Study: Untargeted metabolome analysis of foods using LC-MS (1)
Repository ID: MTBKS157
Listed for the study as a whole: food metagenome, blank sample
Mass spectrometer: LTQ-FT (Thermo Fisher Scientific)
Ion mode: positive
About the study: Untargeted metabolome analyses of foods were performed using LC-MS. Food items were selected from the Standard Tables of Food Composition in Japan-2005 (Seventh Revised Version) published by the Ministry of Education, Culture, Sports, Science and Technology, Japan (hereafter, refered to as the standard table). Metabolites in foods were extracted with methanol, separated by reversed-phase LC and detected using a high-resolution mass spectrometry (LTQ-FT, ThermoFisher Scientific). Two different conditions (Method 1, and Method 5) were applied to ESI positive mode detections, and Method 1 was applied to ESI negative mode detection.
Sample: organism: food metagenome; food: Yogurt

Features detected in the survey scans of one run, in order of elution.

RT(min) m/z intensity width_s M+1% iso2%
19.60 261.144 1.2e4 13 - -
19.65 283.263 6.1e3 83 - -
19.70 391.218 1.7e4 20 - -
19.70 514.060 1.6e4 59 - -
19.70 303.003 8.4e3 44 - -
19.70 575.137 4.8e3 39 - -
19.74 843.092 1.3e4 27 - -
19.74 846.063 6.3e3 16 - -
19.74 776.138 4.6e3 37 - -
19.80 515.068 3.3e4 30 25 -
19.80 545.254 1.1e4 16 - -
19.80 561.194 7.9e3 58 - -
19.80 875.278 7.2e3 22 - -
19.80 610.567 5.8e3 131 - -
19.87 474.217 3.1e5 21 21 5
19.87 267.150 5.1e4 19 28 -
19.87 533.292 4.2e4 16 25 -
19.87 522.378 2.3e4 21 41 -
19.87 297.039 2.2e4 24 - -
19.87 603.132 1.6e4 27 - -
19.87 802.443 1.6e4 65 40 -
19.87 609.266 1.4e4 19 - -
19.87 816.329 1.3e4 21 - -
19.87 613.791 1.3e4 33 - -
19.87 438.207 9.0e3 15 - -
19.87 560.320 9.0e3 52 - -
19.87 312.165 8.9e3 24 - -
19.87 1124.108 7.2e3 45 - -
19.87 255.006 7.1e3 28 - -
19.87 481.131 6.6e3 53 - -
19.87 173.128 6.5e3 15 - -
19.87 380.300 6.1e3 19 - -
19.87 279.029 5.4e3 27 - -
19.87 203.139 4.6e3 16 - -
19.92 524.743 3.2e4 21 57 -
19.92 696.295 1.2e4 20 - -
19.92 612.644 9.5e3 66 - -
19.92 132.102 8.7e3 16 - -
19.92 516.973 7.3e3 63 - -
19.92 460.349 5.7e3 33 - -
